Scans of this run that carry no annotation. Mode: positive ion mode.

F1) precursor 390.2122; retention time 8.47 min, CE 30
<mz_values>111.320 149.023 164.395 167.035</mz_values>
<intensity_values>13 100 16 14</intensity_values>

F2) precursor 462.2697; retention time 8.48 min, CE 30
<mz_values>82.906 183.666 292.215</mz_values>
<intensity_values>98 84 100</intensity_values>

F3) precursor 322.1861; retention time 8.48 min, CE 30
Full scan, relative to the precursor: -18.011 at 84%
<mz_values>51.452 71.063 75.695 98.179 119.381 149.654 164.137 189.791</mz_values>
<intensity_values>77 77 76 82 78 100 82 82</intensity_values>

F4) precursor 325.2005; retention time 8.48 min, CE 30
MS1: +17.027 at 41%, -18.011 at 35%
<mz_values>76.953 80.639 117.678 169.085 205.257</mz_values>
<intensity_values>82 100 96 98 100</intensity_values>

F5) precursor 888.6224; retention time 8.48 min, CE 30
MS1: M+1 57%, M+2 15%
<mz_values>125.000 184.073 185.077 830.567</mz_values>
<intensity_values>1 100 1 5</intensity_values>

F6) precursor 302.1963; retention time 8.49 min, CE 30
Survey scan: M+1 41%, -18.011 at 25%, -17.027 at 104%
<mz_values>54.803 60.919 83.456 93.404 99.044 181.848 234.427</mz_values>
<intensity_values>68 74 72 81 100 70 82</intensity_values>

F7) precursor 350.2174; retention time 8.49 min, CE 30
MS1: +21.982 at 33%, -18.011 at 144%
<mz_values>65.389 127.656 271.826</mz_values>
<intensity_values>97 88 100</intensity_values>

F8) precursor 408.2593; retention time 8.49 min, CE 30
<mz_values>62.833 93.216 110.009 209.222 330.890</mz_values>
<intensity_values>79 79 82 79 100</intensity_values>

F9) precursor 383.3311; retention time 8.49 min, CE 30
<mz_values>68.052 106.092 215.866 253.138 383.329</mz_values>
<intensity_values>29 32 30 30 100</intensity_values>

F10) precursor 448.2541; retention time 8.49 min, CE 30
<mz_values>88.112 149.023 248.071 367.334</mz_values>
<intensity_values>46 100 28 27</intensity_values>

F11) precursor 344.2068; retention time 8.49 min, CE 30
<mz_values>79.034 88.111 217.450 322.917</mz_values>
<intensity_values>62 100 61 58</intensity_values>

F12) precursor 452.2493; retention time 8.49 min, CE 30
<mz_values>63.915 148.068 164.068 206.886 239.150 279.098</mz_values>
<intensity_values>100 86 85 94 86 81</intensity_values>

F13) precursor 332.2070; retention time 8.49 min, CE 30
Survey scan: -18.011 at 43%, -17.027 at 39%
<mz_values>62.327 98.026 115.379 199.294</mz_values>
<intensity_values>85 100 90 88</intensity_values>

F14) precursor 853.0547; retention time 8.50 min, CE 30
<mz_values>91.054 93.070 95.086 105.070 107.085 119.085 121.101 131.086 133.101 145.101 146.982 147.985 184.073 363.289 487.220 491.254 647.503 648.510 669.485 670.488 793.478 794.481</mz_values>
<intensity_values>2 2 2 1 2 1 1 2 1 1 70 1 2 4 3 2 8 3 100 44 22 11</intensity_values>

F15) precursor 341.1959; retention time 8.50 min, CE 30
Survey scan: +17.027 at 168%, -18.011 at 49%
<mz_values>56.025 66.461</mz_values>
<intensity_values>100 95</intensity_values>

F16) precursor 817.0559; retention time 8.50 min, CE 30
<mz_values>86.096 146.982 184.073 185.076 572.903 580.922 633.481 669.486 757.460</mz_values>
<intensity_values>16 16 100 8 4 4 14 6 4</intensity_values>

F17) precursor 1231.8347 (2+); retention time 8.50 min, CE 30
<mz_values>184.073 296.493 524.311 669.486 793.477 852.558 1487.151 1519.598</mz_values>
<intensity_values>100 11 16 18 12 18 12 11</intensity_values>

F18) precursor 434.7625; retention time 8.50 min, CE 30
<mz_values>88.113 97.064 289.258 341.179 411.471</mz_values>
<intensity_values>96 88 71 100 87</intensity_values>

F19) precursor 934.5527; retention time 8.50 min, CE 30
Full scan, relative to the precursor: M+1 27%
<mz_values>146.982 184.074 236.901 315.349 669.485 793.483 852.556</mz_values>
<intensity_values>52 41 18 16 100 47 49</intensity_values>

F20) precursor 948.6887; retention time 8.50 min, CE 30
<mz_values>184.073 185.077 261.294 301.013 302.010 395.342 466.170 621.394 741.170</mz_values>
<intensity_values>100 11 6 8 10 7 7 6 7</intensity_values>

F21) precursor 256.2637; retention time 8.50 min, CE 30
<mz_values>77.179 79.279 80.439 95.537 99.932 190.761 195.681 256.265</mz_values>
<intensity_values>15 18 17 17 22 18 17 100</intensity_values>

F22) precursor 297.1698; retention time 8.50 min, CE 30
<mz_values>61.085 72.987 239.029 261.221</mz_values>
<intensity_values>89 98 100 92</intensity_values>

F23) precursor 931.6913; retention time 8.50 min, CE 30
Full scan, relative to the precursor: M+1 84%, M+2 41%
<mz_values>184.073 322.240 353.760 600.690 842.029</mz_values>
<intensity_values>100 43 41 41 48</intensity_values>

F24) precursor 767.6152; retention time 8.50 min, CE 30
<mz_values>86.096 125.000 146.117 184.073 185.076 517.084 745.033 767.622</mz_values>
<intensity_values>4 2 2 100 13 1 1 2</intensity_values>

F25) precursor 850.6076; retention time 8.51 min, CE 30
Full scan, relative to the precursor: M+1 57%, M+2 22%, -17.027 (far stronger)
<mz_values>184.073 192.831 224.865 355.071 356.074 359.030 459.971 524.314 528.343 759.568</mz_values>
<intensity_values>100 4 5 14 6 8 5 4 6 5</intensity_values>

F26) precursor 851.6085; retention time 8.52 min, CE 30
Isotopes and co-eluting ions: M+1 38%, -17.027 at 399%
<mz_values>90.937 93.070 121.101 146.982 184.073 185.077 355.070 356.072 363.290 415.969 419.493 487.222 647.502 669.486 793.476</mz_values>
<intensity_values>1 2 1 47 19 1 3 2 4 1 1 2 8 100 23</intensity_values>

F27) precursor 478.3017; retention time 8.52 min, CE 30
<mz_values>56.630 62.490 83.454 106.780 163.817 193.557 242.664 301.534</mz_values>
<intensity_values>77 73 76 74 81 81 75 100</intensity_values>

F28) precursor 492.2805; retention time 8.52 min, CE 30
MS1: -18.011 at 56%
<mz_values>125.651 164.829 384.034</mz_values>
<intensity_values>91 100 94</intensity_values>

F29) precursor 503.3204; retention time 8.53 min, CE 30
<mz_values>84.275 257.100</mz_values>
<intensity_values>85 100</intensity_values>

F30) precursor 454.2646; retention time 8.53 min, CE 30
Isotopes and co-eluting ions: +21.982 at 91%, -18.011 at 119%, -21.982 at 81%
<mz_values>70.494 219.965</mz_values>
<intensity_values>100 90</intensity_values>

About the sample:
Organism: Caenorhabditis elegans
MS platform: Thermo Orbitrap ID-X Tribrid
Run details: time: day 1 adult; medium: NGM plates with OP50, 51 mM NaCl; material: whole worms (day 1 adults); genotype: osm-8(dr170) ptr-23(dr180) double mutant; method: positive mode lipidomics, C18; sample source: C.Elegans tissue
Project: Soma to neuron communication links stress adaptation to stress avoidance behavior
